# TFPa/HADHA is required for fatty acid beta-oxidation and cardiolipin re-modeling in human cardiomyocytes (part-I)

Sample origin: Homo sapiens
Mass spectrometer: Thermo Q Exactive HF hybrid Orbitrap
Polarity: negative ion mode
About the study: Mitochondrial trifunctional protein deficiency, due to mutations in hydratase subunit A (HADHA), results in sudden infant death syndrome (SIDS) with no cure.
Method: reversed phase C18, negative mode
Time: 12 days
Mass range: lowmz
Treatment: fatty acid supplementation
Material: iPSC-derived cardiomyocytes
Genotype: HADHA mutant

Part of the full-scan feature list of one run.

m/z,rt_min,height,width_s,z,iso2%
802.5997,5.29,3.9e5,4,-,-
753.5273,5.29,1.7e5,2,-,-
941.6152,5.29,1.6e5,2,-,-
199.1700,5.29,1.4e5,6,-,-
791.5452,5.30,9.8e5,5,-,-
811.5281,5.30,2.6e5,5,-,-
135.0347,5.30,2.3e5,2,-,-
749.9174,5.31,1.8e5,4,-,-
748.1649,5.32,3.1e5,6,1,-
768.5465,5.32,3.3e5,4,-,-
212.0589,5.32,3.1e5,4,-,-
749.9031,5.32,1.8e5,3,-,-
894.6245,5.33,1.2e6,3,1,23
187.1377,5.33,1.0e6,3,-,-
187.3831,5.33,8.6e5,3,-,-
198.1442,5.33,6.2e5,3,-,-
187.3885,5.33,4.9e5,4,-,-
672.4983,5.33,3.9e5,8,-,-
198.1500,5.33,3.5e5,3,-,-
848.4551,5.33,3.3e5,4,-,-
198.3952,5.33,3.1e5,3,-,-
718.5409,5.33,2.8e5,4,1,-
786.5307,5.33,2.5e5,5,-,-
826.5982,5.33,2.0e5,3,-,-
187.6342,5.33,2.0e5,3,-,-
519.4055,5.34,5.4e5,3,-,-
748.9149,5.34,3.2e5,6,-,-
198.0588,5.35,1.7e5,3,-,-
133.0131,5.36,2.6e5,3,-,-
210.1443,5.37,3.0e5,4,-,-
795.5514,5.37,1.6e5,5,-,-
214.0799,5.37,6.7e5,189,-,-
866.5929,5.37,6.0e5,11,1,-
211.2278,5.37,1.8e5,4,-,-
816.5566,5.38,8.4e5,5,1,-
1176.7816,5.38,1.6e5,2,-,-
687.5456,5.39,6.7e5,3,1,-
818.1525,5.39,3.4e5,5,-,-
174.6285,5.39,2.5e5,3,-,-
132.0291,5.39,1.8e5,4,-,-
728.5239,5.40,4.4e5,2,1,-
378.2758,5.40,3.7e5,3,-,-
764.5246,5.40,2.7e5,4,1,-
752.5525,5.40,7.4e5,3,-,-
744.5554,5.40,7.2e5,5,1,-
760.5313,5.40,4.9e5,2,1,-
204.6543,5.41,9.1e5,4,-,-
204.8989,5.41,8.7e5,4,-,-
191.6350,5.41,7.7e5,3,-,-
819.0151,5.41,5.5e5,3,-,-
710.5135,5.41,4.7e5,3,1,-
204.9051,5.41,4.5e5,4,-,-
191.6405,5.41,4.0e5,3,-,-
191.8859,5.41,3.8e5,3,-,-
304.2445,5.41,3.7e5,7,-,-
201.1445,5.41,2.2e5,4,-,-
201.1496,5.41,1.3e5,4,-,-
800.5617,5.42,5.3e5,4,1,-
212.0900,5.42,4.4e5,160,-,-
212.0551,5.42,2.6e5,3,-,-
191.8910,5.42,1.7e5,3,-,-
146.0448,5.43,2.0e5,4,-,-
181.1327,5.43,1.6e5,2,-,-
212.0164,5.44,7.4e5,4,-,-
253.2172,5.45,2.2e5,8,-,-
762.5447,5.46,3.5e5,5,1,-
198.1391,5.46,2.5e5,3,-,-
211.1584,5.46,1.9e5,6,-,-
211.4031,5.46,1.7e5,4,-,-
198.1445,5.46,1.4e5,3,-,-
894.6242,5.47,1.2e6,4,1,-
621.5214,5.47,7.5e5,4,1,-
149.1315,5.47,6.1e5,4,-,-
211.1521,5.47,3.8e5,4,-,-
133.0131,5.47,3.5e5,8,-,-
149.1353,5.47,3.4e5,4,-,-
585.5199,5.47,3.0e5,3,-,-
149.3823,5.47,2.7e5,3,-,-
628.5165,5.47,2.0e5,3,-,-
149.3860,5.47,1.7e5,3,-,-
926.6120,5.47,1.5e5,4,-,-
146.0237,5.49,1.6e5,4,-,-
115.0753,5.49,1.5e5,6,-,-
696.4885,5.50,6.0e5,4,1,-
770.5659,5.50,2.9e5,3,-,-
145.6276,5.50,2.1e5,4,-,-
592.3648,5.50,2.0e5,3,2,-
596.2556,5.50,2.0e5,4,-,-
791.6297,5.50,4.7e5,4,1,-
282.2520,5.50,2.7e5,6,-,-
880.6084,5.50,2.2e5,4,-,-
580.5319,5.51,5.5e5,3,1,-
566.5155,5.51,2.8e5,4,-,-
121.0283,5.51,1.7e5,4,-,-
120.0555,5.52,2.8e5,3,-,-
619.4620,5.52,1.8e5,8,1,-
838.5991,5.52,1.6e5,4,-,-
852.6136,5.53,7.6e5,4,1,15
699.5783,5.53,2.2e5,3,-,-
165.0400,5.54,8.1e5,4,-,-
212.1336,5.54,7.0e5,3,-,-
239.0594,5.54,6.6e5,3,-,-
313.0786,5.54,5.9e5,4,1,-
901.6194,5.54,5.8e5,4,1,10
786.6113,5.54,4.0e5,4,1,-
826.5978,5.54,3.7e5,3,1,-
507.3748,5.54,3.2e5,24,1,-
179.1311,5.54,3.1e5,4,-,-
816.4511,5.54,2.9e5,3,1,-
223.0279,5.54,2.2e5,4,-,-
179.1359,5.54,1.6e5,4,-,-
179.3820,5.54,1.5e5,2,-,-
685.5626,5.54,1.4e5,3,-,-
133.0396,5.54,1.3e5,2,-,-
212.9270,5.55,1.6e5,9,-,-
789.5860,5.55,1.3e5,4,-,-
673.5062,5.56,2.7e5,4,1,-
777.5630,5.56,2.5e5,2,1,-
303.2331,5.56,1.7e5,7,-,-
215.8972,5.56,1.4e5,10,-,-
598.4983,5.57,6.6e5,3,-,-
562.5207,5.57,3.4e5,4,1,-
311.1689,5.57,2.5e5,8,-,-
119.0239,5.57,2.3e5,4,-,-
824.5829,5.57,1.6e5,6,-,-
403.3065,5.57,1.6e5,2,-,-
533.4065,5.57,1.4e5,9,-,-
848.5424,5.58,3.3e5,6,1,-
577.4149,5.58,2.9e5,14,-,-
623.4896,5.58,2.4e5,3,1,-
829.5378,5.58,1.5e5,4,1,-
256.0830,5.58,1.5e5,6,-,-
834.5278,5.58,1.4e5,5,-,-
683.5478,5.59,1.6e5,4,-,-
160.9729,5.59,1.4e5,5,-,-
625.5171,5.59,1.2e6,4,1,11
191.6349,5.59,1.1e6,5,2,-
866.4664,5.59,6.8e5,5,1,22
191.6405,5.59,5.7e5,5,-,-
191.8857,5.59,5.2e5,5,-,-
767.4775,5.59,2.1e5,3,-,-
156.9800,5.59,1.8e5,6,-,-
842.5925,5.60,1.4e6,6,1,-
766.9217,5.60,3.3e5,5,1,-
697.5629,5.60,3.1e5,5,1,-
133.0131,5.60,3.0e5,12,-,-
325.1843,5.60,2.9e5,15,-,-
191.8914,5.60,2.9e5,5,-,-
766.1372,5.60,2.3e5,4,3,-
878.6290,5.60,1.6e5,4,-,-
393.2847,5.60,1.5e5,9,-,-
951.5900,5.60,1.4e5,3,-,-
212.0590,5.61,4.1e5,32,-,-
383.1746,5.62,1.8e5,17,-,-
141.0001,5.62,5.9e5,94,-,-
776.5828,5.63,1.3e6,4,1,-
269.0884,5.63,3.0e5,73,-,-
185.6350,5.63,2.9e5,4,-,-
762.5694,5.63,2.8e5,3,1,-
369.2410,5.63,1.8e5,4,-,-
114.9351,5.63,1.8e5,5,-,-
185.6401,5.63,1.6e5,5,-,-
185.8862,5.63,1.3e5,4,-,-
134.8935,5.64,7.7e5,8,-,-
854.6291,5.64,5.7e5,4,1,-
699.5220,5.64,4.2e5,4,1,-
842.4666,5.64,3.7e5,3,1,-
806.5924,5.64,3.4e5,3,1,-
136.8906,5.64,2.3e5,8,-,-
831.5951,5.64,2.2e5,2,-,-
434.3384,5.64,2.0e5,5,-,-
134.0348,5.64,1.7e5,3,-,-
685.5053,5.64,1.6e5,4,-,-
824.5431,5.64,1.5e5,3,-,-
286.1117,5.65,1.8e5,4,-,-
302.0887,5.65,1.7e5,4,-,-
208.3541,5.65,1.3e5,3,-,-
212.0174,5.65,8.6e5,14,-,-
788.5833,5.67,7.6e5,4,1,-
211.2271,5.67,2.1e5,3,-,-
212.9268,5.67,1.9e5,3,-,-
215.8993,5.67,1.4e5,5,-,-
832.5500,5.68,2.7e5,6,-,-
208.3512,5.68,1.6e5,17,-,-
649.5057,5.69,2.4e5,5,1,-
813.5438,5.69,1.9e5,4,-,-
935.5977,5.69,1.8e5,2,-,-
698.5112,5.69,1.5e5,6,-,-
159.9780,5.69,1.5e5,5,-,-
187.6363,5.70,8.6e5,4,-,-
115.9195,5.70,6.7e5,25,-,-
850.4711,5.70,6.3e5,5,1,21
187.6417,5.70,4.3e5,4,-,-
187.8871,5.70,4.1e5,4,-,-
601.5174,5.70,3.8e5,5,1,-
838.5991,5.70,2.6e5,4,-,-
187.8925,5.70,2.3e5,5,-,-
595.5429,5.70,1.6e5,4,-,-
880.6456,5.70,1.5e5,4,1,-
339.2000,5.70,1.5e5,2,-,-
